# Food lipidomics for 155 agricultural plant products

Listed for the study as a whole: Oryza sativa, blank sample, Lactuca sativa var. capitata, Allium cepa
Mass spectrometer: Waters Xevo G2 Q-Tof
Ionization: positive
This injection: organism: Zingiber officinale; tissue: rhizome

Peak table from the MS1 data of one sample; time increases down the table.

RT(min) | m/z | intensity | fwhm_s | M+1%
8.72 | 1017.882 | 3.8e2 | 3 | -
8.72 | 968.855 | 3.8e2 | 5 | -
8.72 | 128.106 | 3.6e2 | 10 | -
8.72 | 905.753 | 3.2e2 | 2 | -
8.73 | 1193.985 | 4.1e2 | 4 | -
8.73 | 998.733 | 9.4e2 | 3 | -
8.73 | 905.799 | 3.3e2 | 2 | -
8.74 | 391.285 | 1.3e3 | 14 | -
8.74 | 427.379 | 4.6e2 | 9 | -
8.74 | 782.567 | 4.0e2 | 2 | -
8.74 | 863.788 | 1.7e3 | 2 | -
8.75 | 151.121 | 4.1e2 | 3 | -
8.75 | 697.452 | 4.0e2 | 1 | -
8.75 | 190.958 | 6.8e2 | 14 | -
8.75 | 758.567 | 5.8e2 | 5 | -
8.75 | 888.813 | 5.0e2 | 2 | -
8.75 | 599.511 | 4.1e2 | 2 | -
8.75 | 692.511 | 3.2e2 | 3 | -
8.76 | 111.093 | 6.4e2 | 3 | -
8.76 | 940.861 | 5.0e2 | 2 | -
8.76 | 1022.711 | 4.2e2 | 6 | -
8.76 | 171.149 | 6.4e2 | 1 | -
8.76 | 128.110 | 5.4e2 | 3 | -
8.77 | 575.507 | 7.1e2 | 3 | -
8.77 | 783.580 | 3.6e2 | 1 | -
8.77 | 758.583 | 6.5e2 | 4 | -
8.77 | 129.104 | 4.7e2 | 20 | -
8.77 | 139.126 | 3.7e2 | 3 | -
8.77 | 114.092 | 3.4e2 | 3 | -
8.77 | 170.131 | 1.3e3 | 22 | -
8.77 | 169.135 | 1.1e3 | 5 | -
8.77 | 125.107 | 3.9e2 | 6 | -
8.77 | 1022.844 | 3.3e2 | 5 | -
8.78 | 866.813 | 1.1e3 | 1 | 48
8.78 | 865.795 | 9.7e2 | 3 | -
8.78 | 889.801 | 6.8e2 | 5 | -
8.78 | 954.857 | 3.7e2 | 2 | -
8.79 | 855.728 | 7.8e2 | 1 | -
8.79 | 716.532 | 5.2e2 | 3 | -
8.79 | 1004.716 | 3.5e2 | 2 | -
8.79 | 1021.712 | 5.3e2 | 3 | -
8.80 | 838.779 | 3.6e2 | 2 | -
8.80 | 968.861 | 9.6e2 | 6 | -
8.80 | 920.827 | 8.4e2 | 7 | -
8.80 | 758.570 | 6.9e2 | 1 | 53
8.80 | 714.519 | 6.5e2 | 4 | -
8.80 | 839.771 | 4.6e2 | 1 | -
8.80 | 981.711 | 3.8e2 | 5 | -
8.80 | 924.830 | 3.3e2 | 2 | -
8.81 | 782.578 | 3.8e2 | 4 | -
8.81 | 871.709 | 3.8e2 | 2 | -
8.81 | 955.850 | 3.4e2 | 4 | -
8.81 | 147.936 | 6.9e2 | 2 | -
8.81 | 879.828 | 5.2e2 | 3 | -
8.81 | 999.714 | 4.3e2 | 5 | -
8.82 | 864.799 | 7.6e2 | 12 | -
8.82 | 980.723 | 6.3e2 | 3 | -
8.82 | 1020.701 | 5.8e2 | 4 | -
8.82 | 867.808 | 4.7e2 | 3 | -
8.82 | 938.825 | 4.1e2 | 5 | -
8.83 | 855.741 | 7.8e2 | 6 | -
8.83 | 921.837 | 6.3e2 | 5 | 51
8.83 | 1015.741 | 6.2e2 | 7 | -
8.83 | 872.727 | 4.5e2 | 3 | -
8.83 | 940.845 | 3.6e2 | 4 | -
8.83 | 392.284 | 3.5e2 | 6 | -
8.83 | 871.718 | 3.4e2 | 4 | -
8.84 | 966.868 | 9.4e2 | 4 | -
8.84 | 967.859 | 8.9e2 | 4 | -
8.84 | 853.771 | 8.7e2 | 4 | -
8.84 | 921.816 | 6.3e2 | 4 | -
8.84 | 889.814 | 6.0e2 | 5 | -
8.84 | 301.218 | 4.6e2 | 10 | -
8.84 | 851.644 | 4.3e2 | 3 | -
8.85 | 700.667 | 4.6e2 | 4 | -
8.86 | 139.122 | 4.4e2 | 5 | -
8.86 | 383.364 | 4.0e2 | 4 | -
8.86 | 856.751 | 4.0e2 | 5 | -
8.87 | 782.570 | 4.8e2 | 4 | 59
8.87 | 927.808 | 1.4e3 | 1 | -
8.87 | 169.132 | 9.0e2 | 7 | -
8.87 | 999.730 | 8.8e2 | 5 | 25
8.87 | 1015.756 | 5.2e2 | 8 | -
8.87 | 149.017 | 3.8e2 | 4 | -
8.87 | 981.722 | 3.8e2 | 6 | -
8.87 | 716.509 | 3.6e2 | 4 | -
8.88 | 888.806 | 7.6e2 | 3 | -
8.88 | 865.819 | 4.6e2 | 3 | -
8.89 | 966.852 | 5.3e2 | 3 | -
8.89 | 576.500 | 3.7e2 | 6 | -
8.89 | 914.835 | 7.4e2 | 4 | -
8.89 | 1014.839 | 3.7e2 | 2 | -
8.89 | 836.747 | 3.5e2 | 2 | -
8.90 | 338.341 | 3.7e2 | 4 | -
8.90 | 279.160 | 3.3e2 | 4 | -
8.90 | 891.813 | 7.6e2 | 5 | -
8.90 | 915.816 | 5.7e2 | 5 | -
8.90 | 183.148 | 5.3e2 | 5 | -
8.90 | 948.843 | 4.5e2 | 5 | -
8.90 | 1016.749 | 4.3e2 | 5 | -
8.90 | 890.816 | 4.2e2 | 4 | -
8.90 | 392.289 | 4.1e2 | 5 | -
8.90 | 715.520 | 4.1e2 | 5 | -
8.90 | 889.803 | 3.5e2 | 4 | -
8.90 | 692.518 | 3.4e2 | 3 | -
8.91 | 690.508 | 1.3e3 | 8 | -
8.91 | 1001.888 | 5.7e2 | 4 | -
8.91 | 782.563 | 8.9e2 | 3 | -
8.91 | 427.375 | 4.7e2 | 4 | -
8.91 | 796.744 | 4.4e2 | 5 | -
8.91 | 167.033 | 3.4e2 | 4 | -
8.91 | 839.808 | 3.3e2 | 4 | -
8.93 | 714.507 | 1.1e3 | 11 | -
8.93 | 905.826 | 1.0e3 | 6 | -
8.93 | 838.785 | 7.7e2 | 4 | -
8.93 | 999.719 | 6.6e2 | 4 | -
8.93 | 1022.728 | 4.6e2 | 5 | -
8.93 | 921.834 | 4.3e2 | 3 | -
8.93 | 151.120 | 4.2e2 | 3 | -
8.93 | 716.519 | 3.9e2 | 7 | -
8.93 | 1433.125 | 3.8e2 | 4 | -
8.94 | 932.853 | 5.0e2 | 6 | -
8.94 | 882.777 | 4.9e2 | 3 | -
8.94 | 1019.740 | 4.4e2 | 4 | -
8.94 | 839.756 | 3.4e2 | 5 | -
8.95 | 1000.913 | 8.1e2 | 2 | -
8.95 | 993.887 | 6.3e2 | 5 | -
8.95 | 888.792 | 5.9e2 | 5 | -
8.95 | 1006.910 | 5.8e2 | 3 | 29
8.95 | 890.834 | 5.5e2 | 5 | -
8.96 | 904.828 | 1.9e3 | 7 | 52
8.96 | 946.850 | 9.4e2 | 7 | -
8.96 | 882.760 | 6.8e2 | 4 | -
8.96 | 691.519 | 4.7e2 | 7 | -
8.96 | 688.470 | 3.6e2 | 5 | -
8.96 | 171.149 | 3.5e2 | 5 | -
8.97 | 575.502 | 9.1e2 | 10 | -
8.97 | 992.890 | 7.9e2 | 5 | -
8.97 | 170.124 | 7.7e2 | 6 | -
8.97 | 945.858 | 5.6e2 | 5 | -
8.97 | 944.869 | 4.4e2 | 4 | -
8.98 | 190.961 | 6.5e2 | 7 | -
8.98 | 839.793 | 6.1e2 | 7 | -
8.98 | 128.111 | 3.5e2 | 3 | -
8.99 | 930.841 | 7.0e2 | 4 | -
8.99 | 881.750 | 5.7e2 | 3 | -
9.00 | 409.386 | 8.7e2 | 3 | -
9.00 | 980.715 | 7.9e2 | 5 | 66
9.01 | 943.837 | 9.5e2 | 3 | -
9.01 | 982.729 | 5.7e2 | 4 | -
9.01 | 410.387 | 5.4e2 | 2 | -
9.01 | 191.184 | 3.6e2 | 2 | -
9.01 | 944.857 | 1.6e3 | 4 | -
9.01 | 998.724 | 1.4e3 | 4 | 47
9.01 | 838.800 | 1.2e3 | 3 | -
9.01 | 279.162 | 3.5e2 | 3 | -
9.01 | 1007.723 | 3.3e2 | 2 | 79
9.01 | 1015.752 | 9.2e2 | 3 | -
9.01 | 576.506 | 5.2e2 | 2 | -
9.01 | 111.093 | 5.1e2 | 2 | -
9.01 | 695.453 | 3.5e2 | 3 | -
9.02 | 838.780 | 1.1e3 | 4 | -
9.02 | 758.574 | 6.3e2 | 4 | -
9.02 | 171.143 | 4.8e2 | 3 | -
9.02 | 183.152 | 4.1e2 | 6 | -
9.02 | 824.773 | 4.0e2 | 2 | -
9.02 | 866.803 | 3.3e2 | 4 | -
9.02 | 691.508 | 8.4e2 | 2 | -
9.02 | 151.125 | 6.3e2 | 3 | -
9.02 | 715.497 | 4.2e2 | 5 | -
9.03 | 1020.709 | 4.7e2 | 5 | -
9.03 | 1024.735 | 4.0e2 | 3 | -
9.03 | 697.490 | 3.8e2 | 3 | -
9.03 | 1000.721 | 3.3e2 | 3 | -
9.03 | 734.676 | 5.5e2 | 2 | -
9.03 | 694.633 | 4.8e2 | 3 | -
9.03 | 427.393 | 4.6e2 | 2 | -
9.03 | 810.767 | 4.1e2 | 4 | -
9.04 | 409.379 | 1.2e3 | 3 | -
9.04 | 758.563 | 7.9e2 | 4 | 46
9.04 | 395.368 | 6.9e2 | 3 | -
9.05 | 188.961 | 7.8e2 | 9 | -
9.05 | 691.498 | 4.6e2 | 1 | -
9.05 | 905.835 | 3.7e2 | 2 | -
9.05 | 1006.728 | 3.6e2 | 5 | -
9.05 | 864.799 | 1.1e3 | 4 | -
9.05 | 147.934 | 9.9e2 | 5 | -
9.05 | 839.779 | 7.0e2 | 3 | -
9.05 | 427.378 | 4.2e2 | 4 | -
9.05 | 850.800 | 3.5e2 | 3 | -
9.05 | 128.107 | 3.4e2 | 4 | -
9.05 | 876.817 | 1.3e3 | 2 | -
9.05 | 714.510 | 8.7e2 | 3 | -
9.05 | 137.111 | 5.6e2 | 2 | -
9.05 | 691.531 | 3.9e2 | 1 | -
9.05 | 1150.992 | 3.7e2 | 1 | -
9.06 | 1015.754 | 4.5e2 | 2 | -
9.06 | 1007.718 | 3.8e2 | 3 | -
9.06 | 599.504 | 3.7e2 | 2 | -
9.06 | 688.490 | 3.9e2 | 3 | -
9.07 | 391.286 | 1.3e3 | 12 | -
9.07 | 398.387 | 9.7e2 | 4 | -
9.07 | 111.094 | 8.0e2 | 5 | -
9.07 | 395.376 | 4.9e2 | 2 | -
9.07 | 171.149 | 3.8e2 | 4 | -
9.07 | 940.836 | 3.6e2 | 2 | -
9.08 | 169.135 | 9.3e2 | 9 | -
9.08 | 1151.998 | 6.4e2 | 2 | -
9.08 | 838.797 | 3.7e2 | 1 | -
9.08 | 865.804 | 6.3e2 | 4 | 38
9.08 | 692.522 | 4.0e2 | 2 | -
9.09 | 758.574 | 8.3e2 | 2 | -
9.09 | 697.469 | 5.5e2 | 2 | -
9.09 | 714.499 | 1.2e3 | 5 | 44
9.09 | 999.726 | 5.8e2 | 4 | -
9.09 | 1150.969 | 4.2e2 | 3 | -
9.09 | 139.124 | 4.2e2 | 5 | -
9.09 | 395.362 | 3.5e2 | 2 | -
9.10 | 125.110 | 6.1e2 | 2 | -
9.10 | 155.120 | 4.6e2 | 3 | -
9.10 | 720.655 | 3.3e2 | 2 | -
9.11 | 1150.992 | 8.7e2 | 2 | -
9.11 | 706.639 | 4.5e2 | 3 | -
9.11 | 971.849 | 3.6e2 | 3 | -
9.12 | 715.513 | 4.7e2 | 2 | -
9.12 | 904.812 | 3.9e2 | 4 | -
9.12 | 944.865 | 5.2e2 | 2 | -
9.12 | 719.443 | 4.6e2 | 2 | -
9.12 | 167.039 | 3.4e2 | 6 | -
9.13 | 969.848 | 1.1e3 | 2 | -
9.13 | 758.557 | 5.1e2 | 1 | -
9.13 | 392.291 | 3.6e2 | 2 | -
9.13 | 575.509 | 5.9e2 | 3 | -
9.13 | 691.512 | 5.1e2 | 2 | -
9.13 | 980.712 | 4.6e2 | 3 | -
9.13 | 139.127 | 4.1e2 | 5 | -
9.13 | 892.834 | 4.0e2 | 2 | -
9.14 | 930.843 | 2.0e3 | 4 | -
9.14 | 970.869 | 1.4e3 | 2 | -
9.14 | 301.219 | 6.3e2 | 2 | -
9.14 | 956.851 | 3.9e2 | 2 | -
9.14 | 758.574 | 7.3e2 | 8 | 33
9.15 | 969.861 | 9.1e2 | 6 | -
9.15 | 690.520 | 1.1e3 | 4 | -
9.15 | 707.654 | 5.2e2 | 1 | -
9.15 | 783.580 | 3.9e2 | 2 | -
9.15 | 972.874 | 3.7e2 | 3 | -
9.16 | 190.959 | 5.8e2 | 2 | -
9.16 | 931.855 | 5.3e2 | 2 | -
9.16 | 427.380 | 5.2e2 | 7 | -
9.16 | 147.935 | 7.6e2 | 3 | -
9.16 | 692.621 | 4.8e2 | 2 | -
9.16 | 956.869 | 3.4e2 | 3 | -
9.17 | 902.829 | 8.1e2 | 2 | -
9.17 | 998.724 | 5.6e2 | 3 | -
9.17 | 982.715 | 3.9e2 | 2 | -
9.17 | 279.157 | 3.4e2 | 2 | -
9.17 | 1045.914 | 3.3e2 | 2 | -
9.17 | 871.566 | 3.3e2 | 1 | -
9.17 | 969.882 | 4.2e2 | 3 | -
9.17 | 277.177 | 3.2e2 | 2 | -
9.18 | 891.811 | 1.1e3 | 4 | -
9.18 | 931.833 | 6.8e2 | 1 | -
9.18 | 782.560 | 4.0e2 | 2 | -
9.18 | 576.501 | 4.0e2 | 2 | -
9.18 | 169.133 | 8.5e2 | 4 | -
9.18 | 149.932 | 8.3e2 | 4 | -
9.18 | 392.276 | 4.1e2 | 2 | -
9.18 | 695.459 | 3.9e2 | 3 | -
9.18 | 892.842 | 3.6e2 | 3 | -
9.19 | 849.749 | 5.1e2 | 2 | -
9.19 | 890.817 | 1.6e3 | 6 | -
9.19 | 169.136 | 8.8e2 | 7 | -
9.19 | 715.502 | 5.1e2 | 2 | -
9.20 | 690.503 | 1.3e3 | 5 | -
9.20 | 391.283 | 1.1e3 | 6 | -
9.20 | 691.517 | 7.3e2 | 4 | -
9.20 | 838.793 | 4.5e2 | 2 | -
9.20 | 932.868 | 3.5e2 | 2 | -
9.21 | 891.830 | 9.3e2 | 3 | -
9.21 | 852.803 | 7.1e2 | 1 | -
9.21 | 876.778 | 5.3e2 | 2 | -
9.21 | 599.498 | 5.3e2 | 2 | -
9.21 | 190.957 | 5.2e2 | 2 | -
9.21 | 697.475 | 4.9e2 | 1 | -
9.21 | 849.764 | 7.4e2 | 2 | -
9.21 | 125.106 | 4.7e2 | 3 | -
9.21 | 1015.741 | 4.1e2 | 2 | 81
9.21 | 783.563 | 3.4e2 | 2 | -
9.21 | 170.132 | 9.2e2 | 13 | -
9.21 | 931.844 | 4.9e2 | 2 | -
9.21 | 980.712 | 4.5e2 | 1 | -
9.21 | 183.151 | 3.8e2 | 2 | -
9.22 | 831.729 | 5.7e2 | 2 | -
9.22 | 167.036 | 3.5e2 | 6 | -
9.22 | 1001.737 | 3.3e2 | 2 | -
9.22 | 714.505 | 9.9e2 | 3 | -
9.22 | 716.524 | 3.7e2 | 5 | 43
9.23 | 681.640 | 9.1e2 | 4 | -
9.23 | 999.704 | 3.5e2 | 2 | -
9.23 | 338.339 | 4.8e2 | 2 | -
9.24 | 759.569 | 5.3e2 | 2 | -
9.24 | 183.147 | 4.3e2 | 4 | -
9.24 | 980.731 | 3.3e2 | 2 | -
9.24 | 383.369 | 1.5e3 | 4 | -
9.24 | 1006.708 | 4.9e2 | 3 | -
9.24 | 129.108 | 3.8e2 | 2 | -
9.24 | 680.633 | 1.7e3 | 4 | -
9.24 | 125.109 | 5.5e2 | 4 | -
9.24 | 301.213 | 4.5e2 | 2 | -
9.24 | 715.516 | 4.1e2 | 5 | -
9.24 | 155.119 | 3.3e2 | 5 | -
9.25 | 431.353 | 3.6e2 | 1 | -
9.25 | 1007.704 | 5.6e2 | 3 | -
9.26 | 920.857 | 7.0e2 | 2 | -
9.26 | 982.723 | 6.9e2 | 2 | 46
9.26 | 1015.744 | 5.4e2 | 6 | -
9.26 | 1000.727 | 3.6e2 | 4 | -
9.27 | 691.510 | 5.8e2 | 5 | -
9.27 | 999.745 | 4.8e2 | 1 | -
9.27 | 171.146 | 3.9e2 | 5 | -
9.27 | 1006.740 | 4.8e2 | 4 | 68
9.27 | 279.160 | 3.6e2 | 3 | -
9.28 | 149.025 | 1.0e3 | 4 | -
9.28 | 673.486 | 4.1e2 | 3 | -
9.28 | 849.739 | 4.1e2 | 2 | -
9.28 | 1012.237 | 3.3e2 | 2 | -
9.28 | 383.373 | 1.1e3 | 1 | -
9.28 | 147.934 | 9.4e2 | 3 | -
9.28 | 782.562 | 4.7e2 | 9 | -
9.28 | 128.108 | 4.5e2 | 4 | -
9.28 | 693.653 | 3.4e2 | 1 | -
9.29 | 188.957 | 6.9e2 | 6 | -
9.29 | 853.807 | 6.8e2 | 5 | -
9.29 | 760.575 | 4.0e2 | 3 | -
9.29 | 432.364 | 3.5e2 | 3 | -
9.29 | 301.219 | 3.3e2 | 2 | -
9.29 | 891.642 | 3.2e2 | 1 | -
9.29 | 149.934 | 7.6e2 | 6 | -
9.29 | 681.636 | 3.4e2 | 2 | -
9.30 | 999.719 | 6.8e2 | 4 | -
9.30 | 890.658 | 6.0e2 | 2 | -
9.30 | 190.959 | 6.0e2 | 6 | -
9.30 | 921.886 | 5.8e2 | 1 | -
9.30 | 980.702 | 5.7e2 | 8 | -
9.30 | 599.506 | 3.8e2 | 4 | -
9.30 | 1007.243 | 3.5e2 | 5 | -
9.30 | 690.504 | 1.5e3 | 2 | -
9.30 | 575.503 | 1.4e3 | 8 | -
9.30 | 392.288 | 4.4e2 | 3 | -
9.30 | 431.352 | 1.6e3 | 5 | -
9.30 | 830.718 | 1.0e3 | 5 | -
9.30 | 114.090 | 5.4e2 | 2 | -
9.30 | 125.109 | 4.5e2 | 6 | -
9.30 | 1007.733 | 4.3e2 | 2 | -
9.31 | 954.850 | 9.9e2 | 3 | 64
9.31 | 171.151 | 4.3e2 | 5 | -
9.31 | 758.566 | 8.9e2 | 4 | 48
9.31 | 906.852 | 7.1e2 | 2 | -
9.31 | 919.852 | 3.9e2 | 2 | -
9.31 | 692.638 | 3.9e2 | 3 | -
9.32 | 998.705 | 5.8e2 | 3 | -
9.32 | 395.372 | 4.4e2 | 2 | -
9.32 | 994.897 | 4.3e2 | 3 | -
9.32 | 999.733 | 8.3e2 | 2 | -
9.32 | 998.725 | 7.7e2 | 2 | -
9.33 | 907.856 | 5.3e2 | 2 | -
9.33 | 889.771 | 3.4e2 | 2 | -
9.33 | 147.932 | 7.6e2 | 8 | -
9.33 | 891.151 | 5.9e2 | 2 | 31
9.33 | 715.523 | 4.6e2 | 2 | -
9.33 | 111.091 | 3.5e2 | 5 | -
9.34 | 169.132 | 9.4e2 | 3 | -
9.34 | 691.503 | 6.2e2 | 3 | -
9.34 | 983.697 | 4.9e2 | 2 | -
9.34 | 427.382 | 7.4e2 | 2 | -
9.34 | 906.840 | 6.5e2 | 2 | -
9.34 | 576.494 | 6.0e2 | 2 | -
9.34 | 833.734 | 5.6e2 | 2 | -
9.34 | 1006.727 | 5.3e2 | 6 | -
9.35 | 891.138 | 8.0e2 | 4 | -
9.35 | 1008.729 | 4.2e2 | 3 | -
9.35 | 432.362 | 4.0e2 | 1 | -
9.35 | 114.096 | 3.3e2 | 3 | -
9.35 | 338.341 | 3.3e2 | 4 | -
9.36 | 673.476 | 3.4e2 | 3 | -
9.36 | 722.672 | 5.1e2 | 2 | -
9.36 | 688.488 | 3.9e2 | 2 | -
9.36 | 171.153 | 3.8e2 | 2 | -
9.36 | 891.644 | 3.6e2 | 4 | -
9.37 | 982.690 | 5.0e2 | 2 | -
9.37 | 890.772 | 3.9e2 | 2 | -
9.37 | 169.135 | 1.1e3 | 7 | -
9.37 | 207.160 | 4.4e2 | 1 | -
9.37 | 899.652 | 3.7e2 | 3 | -
9.38 | 879.817 | 6.9e2 | 3 | -
9.38 | 423.403 | 4.2e2 | 3 | -
9.38 | 758.576 | 6.4e2 | 6 | -
9.38 | 758.557 | 9.4e2 | 3 | 28
9.38 | 735.673 | 5.6e2 | 2 | -
